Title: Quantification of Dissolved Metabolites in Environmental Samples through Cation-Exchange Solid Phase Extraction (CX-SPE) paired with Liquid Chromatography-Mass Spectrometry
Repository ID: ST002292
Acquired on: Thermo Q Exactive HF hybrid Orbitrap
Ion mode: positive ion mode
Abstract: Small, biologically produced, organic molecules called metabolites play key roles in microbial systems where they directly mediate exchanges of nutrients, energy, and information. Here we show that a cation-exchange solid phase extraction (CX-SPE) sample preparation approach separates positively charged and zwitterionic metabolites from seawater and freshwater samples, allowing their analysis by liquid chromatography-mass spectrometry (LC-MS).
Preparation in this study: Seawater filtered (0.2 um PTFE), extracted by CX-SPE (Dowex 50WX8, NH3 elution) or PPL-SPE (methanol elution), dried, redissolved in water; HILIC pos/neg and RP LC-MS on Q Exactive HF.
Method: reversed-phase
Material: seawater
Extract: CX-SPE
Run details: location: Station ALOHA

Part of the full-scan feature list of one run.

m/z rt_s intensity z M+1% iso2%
220.097 358 1.7e5 - - -
260.011 358 1.3e5 - - -
155.053 358 1.2e5 - - -
234.149 358 9.9e4 - - -
167.107 358 1.9e5 - - -
258.013 358 1.2e5 - - -
248.165 358 9.0e4 - - -
176.107 359 1.1e5 - - -
177.091 359 2.1e5 - - -
212.165 359 1.2e5 - - -
205.086 359 1.2e5 - - -
356.132 359 2.7e5 1 23 -
191.070 359 1.9e5 - - -
284.128 360 1.2e5 - - -
199.029 360 4.4e5 - - -
188.563 360 4.0e5 - - -
192.976 360 1.8e5 - - -
179.070 360 1.2e5 - - -
254.135 360 1.1e5 - - -
172.170 360 8.0e4 - - -
537.296 360 3.5e5 1 30 -
213.178 360 2.6e5 2 20 -
491.300 360 1.7e5 1 22 -
217.089 360 1.6e5 - - -
157.028 360 1.6e5 - - -
222.489 360 1.1e5 - - -
552.448 360 1.0e5 1 54 -
207.102 360 9.4e4 - - -
227.674 360 8.8e4 - - -
526.433 360 8.8e4 1 41 -
527.267 360 8.5e4 - - -
185.023 361 3.4e5 - - -
141.029 361 1.8e5 - - -
153.033 361 1.0e5 - - -
435.333 361 1.0e5 - - -
113.036 361 1.0e5 - - -
283.165 361 4.7e5 1 17 -
111.541 361 3.1e5 - - -
305.147 361 2.2e5 - - -
164.107 361 2.1e5 - - -
193.086 361 9.5e4 - - -
217.089 362 1.4e5 - - -
109.023 362 3.4e5 - - -
276.196 362 8.9e4 - - -
286.180 362 3.8e5 1 19 -
412.327 362 8.8e4 - - -
183.988 362 7.9e4 - - -
367.269 363 4.2e5 1 19 -
175.075 363 3.7e5 - - -
225.094 363 2.2e5 - - -
195.084 363 2.1e5 - - -
398.106 364 1.2e5 1 36 -
316.100 364 1.3e5 - - -
188.563 365 4.0e5 - - -
220.097 365 1.5e5 - - -
162.091 365 1.2e5 - - -
198.185 366 4.5e5 1 15 -
216.138 366 1.5e5 - - -
221.074 366 8.5e4 - - -
180.138 367 4.9e5 1 14 -
316.227 367 1.5e5 1 20 -
121.029 367 1.1e5 - - -
149.060 368 3.5e5 - - -
174.091 368 2.4e5 - - -
287.070 368 2.3e5 - - -
333.076 368 1.0e5 - - -
263.164 368 8.6e4 - - -
164.552 368 1.1e5 - - -
209.060 368 1.6e5 - - -
382.280 369 1.4e5 - - -
228.196 369 1.3e5 - - -
308.222 369 1.2e5 - - -
387.236 369 1.6e5 - - -
191.107 369 3.9e5 1 13 -
213.037 370 2.9e5 1 14 -
370.147 370 9.2e4 - - -
188.563 371 3.9e5 - - -
163.039 371 1.5e5 - - -
345.043 372 9.8e4 - - -
184.043 372 3.5e5 - - -
398.275 373 1.5e5 - - -
188.563 373 4.2e5 - - -
167.107 373 3.2e5 1 11 -
258.149 373 1.9e5 1 18 -
270.113 373 1.7e5 - - -
233.129 373 1.0e5 - - -
403.230 373 7.9e4 - - -
221.081 374 1.4e5 - - -
158.154 374 9.0e4 - - -
188.563 375 3.2e5 - - -
169.068 375 1.2e5 - - -
212.128 375 9.9e4 - - -
177.091 376 1.4e5 - - -
233.201 376 1.6e5 - - -
202.123 377 3.2e5 - - -
166.086 377 1.9e5 - - -
250.086 377 8.2e4 - - -
185.117 378 2.0e5 - - -
282.101 378 1.8e5 - - -
187.075 378 1.1e5 - - -
261.112 378 9.5e4 - - -
162.068 378 3.8e5 2 14 -
203.128 378 3.3e5 - - -
182.581 378 2.6e5 2 14 -
323.128 378 1.9e5 - - -
139.112 378 1.9e5 - - -
235.075 378 1.5e5 - - -
151.075 378 1.5e5 - - -
227.104 378 9.1e4 - - -
173.096 378 8.3e4 - - -
219.102 379 1.5e5 - - -
266.081 379 1.0e5 - - -
259.097 379 1.8e5 1 17 -
240.196 379 1.1e5 - - -
260.165 380 1.0e5 - - -
219.570 380 9.6e4 - - -
235.133 380 1.3e5 - - -
272.128 380 9.1e4 - - -
165.091 380 2.5e5 - - -
151.112 380 1.2e5 - - -
189.091 380 3.9e5 1 13 -
207.102 381 8.7e4 - - -
225.055 381 3.1e5 1 15 -
243.065 381 3.0e5 1 18 -
202.550 381 8.1e4 - - -
198.149 382 4.9e5 1 10 -
175.075 382 4.3e5 1 12 -
216.159 382 2.7e5 1 14 -
286.180 382 1.4e5 - - -
195.042 382 1.1e5 - - -
345.227 382 3.0e5 1 20 -
195.084 382 2.9e5 1 13 -
211.079 382 1.7e5 - - -
158.154 382 1.4e5 - - -
193.086 382 1.3e5 - - -
161.096 382 1.0e5 - - -
423.089 382 8.0e4 - - -
195.138 382 8.8e4 - - -
200.074 383 2.7e5 - - -
181.054 383 2.3e5 2 16 -
208.596 384 1.2e5 - - -
204.138 384 1.6e5 - - -
147.080 384 1.2e5 - - -
191.070 384 1.1e5 - - -
237.149 384 7.9e4 - - -
188.563 385 4.3e5 - - -
201.131 385 1.2e5 - - -
177.091 386 4.6e5 1 12 -
417.155 386 1.4e5 - - -
181.090 386 1.1e5 - - -
205.086 386 3.5e5 1 14 -
190.979 386 3.4e5 - - -
124.041 386 1.3e5 - - -
193.068 386 8.4e4 - - -
202.217 386 3.4e5 1 18 -
217.089 386 1.4e5 - - -
152.036 386 8.9e4 - - -
156.984 387 3.4e5 - - -
183.521 387 2.0e5 - - -
184.821 387 1.8e5 - - -
222.489 387 1.6e5 - - -
194.975 387 1.4e5 - - -
244.133 387 1.1e5 - - -
282.131 387 1.0e5 - - -
178.991 387 9.0e4 - - -
247.178 387 2.8e5 1 15 -
155.994 387 1.6e5 - - -
173.096 387 1.0e5 - - -
155.991 387 1.0e5 - - -
179.107 387 1.0e5 - - -
225.196 387 3.8e5 1 22 -
171.006 387 2.5e5 - - -
101.985 387 1.4e5 - - -
206.152 388 4.4e5 1 11 -
225.030 388 1.6e5 - - -
309.149 388 1.4e5 - - -
167.999 388 1.2e5 - - -
137.988 388 1.1e5 - - -
181.090 388 8.5e4 - - -
152.995 388 2.4e5 - - -
231.102 388 1.9e5 - - -
156.991 388 1.7e5 - - -
193.615 388 1.7e5 - - -
302.139 388 1.4e5 - - -
222.491 388 1.3e5 - - -
110.519 388 1.2e5 - - -
122.097 388 1.1e5 - - -
195.994 388 1.0e5 - - -
276.159 388 7.9e4 - - -
171.034 388 3.2e5 - - -
158.981 388 1.2e5 - - -
158.986 388 7.9e4 - - -
305.999 389 4.0e5 - - -
226.086 389 2.4e5 - - -
98.995 389 1.2e5 - - -
351.056 389 8.0e4 - - -
111.021 389 4.5e5 - - -
169.068 389 1.4e5 - - -
220.097 389 9.4e4 - - -
153.127 390 1.0e5 - - -
